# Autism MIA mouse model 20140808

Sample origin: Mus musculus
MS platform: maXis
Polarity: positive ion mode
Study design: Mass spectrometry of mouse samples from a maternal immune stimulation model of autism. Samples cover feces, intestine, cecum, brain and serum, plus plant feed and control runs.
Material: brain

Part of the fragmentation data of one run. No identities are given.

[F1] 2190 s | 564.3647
184.074/100 | 191.132/35 | 187.131/30 | 275.138/30 | 423.313/30 | 555.001/29 | 556.253/29 | 248.258/28 | 490.268/28 | 370.754/26 | 533.841/26 | 103.075/25 | 177.144/24 | 292.308/24

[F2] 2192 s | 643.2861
643.289/100 | 262.148/49 | 378.037/42 | 158.093/42 | 284.031/40 | 283.171/39 | 265.157/37 | 399.251/37 | 219.122/37 | 244.152/37 | 361.297/36 | 415.249/36 | 145.111/35 | 567.371/35

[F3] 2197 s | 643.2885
643.283/100 | 133.078/53 | 278.841/47 | 283.021/46 | 159.137/37 | 173.021/37 | 285.729/37 | 131.084/37 | 495.849/36 | 147.102/35 | 360.024/35 | 640.442/35 | 636.415/35 | 477.718/34

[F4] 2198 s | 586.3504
299.139/100 | 146.983/48 | 300.142/31 | 177.109/30 | 299.188/29 | 99.049/28 | 135.120/27 | 184.072/27 | 583.036/24 | 131.065/24 | 241.132/23 | 547.289/23 | 265.257/22 | 107.965/21

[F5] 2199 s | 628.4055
258.180/100 | 147.105/92 | 189.125/89 | 421.953/89 | 205.158/86 | 625.396/85 | 314.883/83 | 262.167/81 | 565.104/81 | 623.861/79 | 626.539/79 | 430.789/78 | 450.818/78 | 626.730/78

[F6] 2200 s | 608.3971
184.072/100 | 132.114/43 | 373.235/40 | 126.049/39 | 183.132/36 | 173.149/35 | 606.370/35 | 186.080/34 | 133.089/33 | 224.234/32 | 251.174/32 | 191.121/30 | 584.862/30 | 606.402/30

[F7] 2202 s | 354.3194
331.306/100 | 313.284/99 | 354.320/49 | 332.312/44 | 157.851/40 | 295.285/39 | 97.049/36 | 308.892/34 | 240.919/33 | 283.020/33 | 127.087/32 | 334.283/31 | 223.838/30 | 184.075/29

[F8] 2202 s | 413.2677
413.268/100 | 319.188/38 | 230.930/32 | 135.005/31 | 183.068/31 | 411.190/31 | 171.997/29 | 410.235/28 | 256.013/27 | 217.195/26 | 411.235/26 | 220.023/26 | 276.132/26 | 395.212/26

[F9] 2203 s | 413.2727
413.271/100 | 175.151/36 | 201.165/35 | 370.126/30 | 199.021/28 | 182.154/27 | 243.221/27 | 310.124/25 | 411.739/25 | 320.216/25 | 379.287/23 | 372.153/23 | 294.252/22 | 337.213/22

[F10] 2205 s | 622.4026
184.070/100 | 620.386/96 | 201.794/66 | 133.089/59 | 242.165/58 | 198.130/57 | 305.192/57 | 439.278/57 | 320.882/56 | 205.156/50 | 306.855/50 | 322.101/45 | 335.095/45 | 361.248/44

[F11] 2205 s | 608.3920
184.072/100 | 606.407/70 | 301.849/41 | 608.391/40 | 603.425/39 | 158.091/35 | 563.338/31 | 236.061/30 | 295.184/30 | 577.322/30 | 283.271/30 | 326.304/30 | 545.806/29 | 593.531/29

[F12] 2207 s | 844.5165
146.985/100 | 844.518/86 | 780.572/83 | 721.463/68 | 571.470/64 | 402.247/62 | 717.444/61 | 416.258/59 | 180.101/58 | 593.437/58 | 293.181/49 | 592.150/49 | 211.209/48 | 795.160/48

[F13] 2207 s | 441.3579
441.355/100 | 129.105/31 | 378.195/29 | 321.206/29 | 212.236/28 | 183.100/25 | 207.131/25 | 321.141/25 | 407.280/24 | 379.914/18 | 343.043/18 | 323.154/17 | 375.274/17 | 413.944/16

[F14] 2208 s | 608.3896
184.073/100 | 605.380/61 | 224.139/54 | 244.171/50 | 121.091/49 | 601.970/46 | 125.028/45 | 283.266/43 | 608.394/43 | 125.050/42 | 606.423/42 | 449.354/40 | 560.650/39 | 191.129/38

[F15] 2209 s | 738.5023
184.073/100 | 734.560/54 | 185.077/43 | 701.494/32 | 738.513/31 | 700.479/29 | 599.510/28 | 681.500/25 | 735.584/23 | 221.136/22 | 408.256/22 | 445.858/21 | 264.167/20 | 364.714/20

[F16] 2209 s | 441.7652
439.278/100 | 406.213/98 | 375.275/95 | 376.808/86 | 239.157/81 | 321.191/77 | 183.167/70 | 399.103/70 | 441.769/70 | 262.289/65 | 293.240/65 | 363.435/65 | 439.532/65 | 304.189/60

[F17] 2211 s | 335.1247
335.124/100 | 332.328/28 | 292.182/22 | 293.928/19 | 333.145/19 | 333.327/18 | 242.267/16 | 294.020/16 | 333.159/12 | 333.248/7

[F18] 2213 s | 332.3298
332.330/100 | 267.068/62 | 330.196/58 | 113.079/46 | 308.120/41 | 176.158/40 | 240.262/40 | 311.277/39 | 184.073/38 | 289.199/38 | 315.162/37 | 245.038/36 | 291.072/36 | 91.056/35

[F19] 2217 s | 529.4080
529.404/100 | 391.314/34 | 526.511/22 | 527.317/19 | 526.835/15 | 176.996/12 | 342.300/12 | 270.280/12 | 474.295/12 | 526.771/12 | 527.522/12 | 385.290/11 | 526.474/11 | 312.197/11

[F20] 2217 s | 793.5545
184.072/100 | 649.518/57 | 146.979/52 | 650.521/39 | 164.008/38 | 790.539/35 | 789.592/35 | 780.545/34 | 781.568/34 | 625.501/33 | 755.543/33 | 364.980/32 | 593.434/32 | 502.816/31

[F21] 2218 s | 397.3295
185.086/100 | 135.005/86 | 352.352/86 | 181.106/83 | 395.165/83 | 339.232/77 | 125.002/71 | 137.049/71 | 381.366/69 | 109.104/68 | 344.194/68 | 334.316/66 | 184.065/60 | 149.150/58

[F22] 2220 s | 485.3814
485.378/100 | 341.306/81 | 342.307/38 | 141.152/15 | 310.310/15 | 285.283/14 | 422.182/14 | 341.355/13 | 482.847/13 | 136.042/13 | 195.044/12 | 421.267/12 | 258.117/12 | 155.011/11

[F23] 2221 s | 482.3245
341.306/100 | 342.309/36 | 341.350/16 | 310.320/14 | 413.177/10 | 101.096/9 | 163.021/9 | 466.721/9 | 197.116/9 | 339.292/8 | 343.315/8 | 360.319/8 | 133.067/8 | 139.109/8

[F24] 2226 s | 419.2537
419.252/100 | 184.082/62 | 409.342/61 | 405.769/58 | 137.050/54 | 350.304/54 | 181.005/53 | 321.153/51 | 347.181/49 | 334.174/47 | 361.168/43 | 417.340/43 | 119.034/42 | 162.945/41

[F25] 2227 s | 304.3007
304.297/100 | 212.235/30 | 148.084/27 | 155.018/22 | 302.274/20 | 139.874/19 | 205.064/19 | 230.896/18 | 258.085/17 | 205.101/16 | 113.948/15 | 213.237/15 | 190.006/8 | 284.008/7

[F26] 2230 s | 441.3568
441.359/100 | 359.708/39 | 137.048/32 | 358.739/31 | 439.337/31 | 263.157/30 | 91.030/27 | 318.198/27 | 264.271/26 | 376.894/22 | 403.282/21 | 311.305/20 | 439.762/19 | 438.296/19

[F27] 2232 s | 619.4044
619.406/100 | 341.317/53 | 546.358/49 | 133.087/43 | 273.176/36 | 259.156/36 | 361.277/36 | 617.459/34 | 129.051/33 | 311.825/30 | 564.330/30 | 546.340/30 | 476.337/29 | 146.978/29

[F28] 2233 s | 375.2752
137.045/100 | 375.278/66 | 373.112/28 | 241.991/27 | 373.270/27 | 138.041/21 | 287.237/19 | 184.073/17 | 336.195/10 | 331.005/4 | 341.774/4

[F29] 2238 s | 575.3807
575.381/100 | 333.161/34 | 141.093/32 | 242.010/30 | 573.487/30 | 184.075/29 | 388.289/27 | 573.840/27 | 389.288/24 | 391.359/24 | 573.425/23 | 321.248/22 | 227.123/21 | 201.023/21

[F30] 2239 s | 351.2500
351.254/100 | 349.178/71 | 147.108/36 | 331.348/33 | 124.999/32 | 262.251/31 | 109.104/30 | 349.024/29 | 282.001/27 | 210.170/26 | 276.158/25 | 331.300/24 | 311.185/24 | 349.296/23
